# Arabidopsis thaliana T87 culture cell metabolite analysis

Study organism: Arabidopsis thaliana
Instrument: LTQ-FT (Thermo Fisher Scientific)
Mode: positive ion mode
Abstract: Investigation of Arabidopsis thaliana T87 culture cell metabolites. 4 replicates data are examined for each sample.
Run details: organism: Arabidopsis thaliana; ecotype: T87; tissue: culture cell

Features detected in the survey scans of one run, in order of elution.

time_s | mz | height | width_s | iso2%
2622 | 294.265 | 2.4e4 | 9 | -
2622 | 688.500 | 6.6e3 | 39 | -
2622 | 272.191 | 6.0e3 | 23 | -
2622 | 713.513 | 4.9e3 | 29 | -
2623 | 707.463 | 8.4e3 | 28 | -
2623 | 976.035 | 6.2e3 | 7 | -
2623 | 229.141 | 4.3e3 | 14 | -
2623 | 976.288 | 4.3e3 | 8 | -
2624 | 1301.386 | 9.9e3 | 20 | -
2624 | 709.479 | 6.9e3 | 31 | -
2628 | 1301.052 | 1.1e4 | 13 | -
2629 | 391.285 | 7.4e3 | 40 | -
2631 | 519.328 | 7.3e3 | 18 | -
2632 | 348.708 | 1.2e4 | 15 | -
2632 | 232.137 | 6.1e3 | 14 | -
2633 | 351.186 | 1.3e4 | 10 | -
2633 | 769.361 | 1.1e4 | 8 | -
2633 | 232.138 | 1.1e4 | 9 | -
2634 | 350.689 | 3.8e4 | 11 | -
2634 | 226.462 | 7.0e3 | 12 | -
2634 | 696.360 | 5.6e3 | 6 | -
2634 | 295.268 | 4.8e3 | 9 | -
2634 | 679.469 | 4.0e3 | 12 | -
2635 | 717.347 | 3.3e4 | 14 | -
2635 | 1037.555 | 2.6e4 | 9 | -
2635 | 340.197 | 1.7e4 | 7 | -
2635 | 1046.041 | 1.5e4 | 6 | -
2635 | 1396.740 | 1.1e4 | 7 | -
2635 | 1358.699 | 1.0e4 | 10 | -
2635 | 252.217 | 9.7e3 | 29 | -
2635 | 725.452 | 9.7e3 | 14 | -
2635 | 226.461 | 6.6e3 | 5 | -
2635 | 679.355 | 5.0e3 | 12 | -
2635 | 690.352 | 3.7e3 | 7 | -
2636 | 661.381 | 5.7e4 | 12 | -
2636 | 698.365 | 5.4e4 | 10 | -
2636 | 350.686 | 5.0e4 | 14 | -
2636 | 355.285 | 3.3e4 | 13 | -
2636 | 518.325 | 2.5e4 | 15 | -
2636 | 339.692 | 2.3e4 | 12 | -
2636 | 350.683 | 2.1e4 | 14 | -
2636 | 517.327 | 1.6e4 | 12 | -
2636 | 232.139 | 1.3e4 | 13 | -
2636 | 232.140 | 1.3e4 | 13 | -
2636 | 232.141 | 1.3e4 | 12 | -
2636 | 233.790 | 1.1e4 | 13 | -
2636 | 233.792 | 1.1e4 | 11 | -
2636 | 226.463 | 1.1e4 | 6 | -
2636 | 351.191 | 7.9e3 | 14 | -
2636 | 232.472 | 6.4e3 | 9 | -
2636 | 1038.015 | 5.7e3 | 7 | -
2636 | 699.869 | 5.6e3 | 9 | -
2636 | 679.343 | 5.4e3 | 11 | -
2636 | 702.402 | 5.1e3 | 10 | -
2637 | 350.681 | 1.7e4 | 13 | -
2637 | 732.303 | 1.4e4 | 16 | -
2637 | 233.793 | 9.6e3 | 9 | -
2637 | 355.279 | 9.0e3 | 10 | -
2637 | 679.417 | 8.4e3 | 13 | -
2637 | 689.892 | 6.6e3 | 10 | -
2637 | 687.892 | 6.4e3 | 7 | -
2638 | 696.431 | 5.0e4 | 14 | -
2638 | 724.449 | 3.8e4 | 11 | -
2638 | 348.212 | 3.0e4 | 12 | -
2638 | 348.205 | 2.7e4 | 13 | -
2638 | 689.879 | 2.5e4 | 9 | -
2638 | 687.401 | 2.1e4 | 10 | -
2638 | 718.350 | 1.7e4 | 12 | -
2638 | 1377.254 | 1.5e4 | 8 | -
2638 | 706.350 | 1.4e4 | 10 | -
2638 | 1045.541 | 1.3e4 | 6 | -
2638 | 764.348 | 9.6e3 | 8 | -
2638 | 687.413 | 7.9e3 | 10 | -
2638 | 258.667 | 5.8e3 | 9 | -
2638 | 459.918 | 5.1e3 | 7 | -
2638 | 701.414 | 4.6e3 | 6 | -
2638 | 339.696 | 5.2e4 | 12 | -
2638 | 339.698 | 2.9e4 | 11 | -
2638 | 348.203 | 2.4e4 | 12 | -
2638 | 340.197 | 1.9e4 | 7 | -
2638 | 339.690 | 1.6e4 | 10 | -
2638 | 678.888 | 1.5e4 | 8 | -
2638 | 359.172 | 1.1e4 | 13 | -
2638 | 226.466 | 1.1e4 | 7 | -
2638 | 226.465 | 1.1e4 | 10 | -
2638 | 499.327 | 1.0e4 | 12 | -
2638 | 258.669 | 8.5e3 | 10 | -
2638 | 701.400 | 7.2e3 | 12 | -
2638 | 698.404 | 6.8e3 | 14 | -
2638 | 232.474 | 4.7e3 | 12 | -
2638 | 233.788 | 4.4e3 | 20 | -
2639 | 1395.736 | 9.9e3 | 7 | -
2639 | 356.287 | 8.6e3 | 12 | -
2639 | 690.368 | 6.1e3 | 8 | -
2639 | 661.362 | 5.9e3 | 11 | -
2639 | 701.424 | 4.2e3 | 12 | -
2641 | 769.360 | 8.9e3 | 8 | -
2641 | 249.206 | 2.3e4 | 5 | -
2641 | 763.343 | 2.0e4 | 17 | -
2641 | 266.232 | 1.8e4 | 9 | -
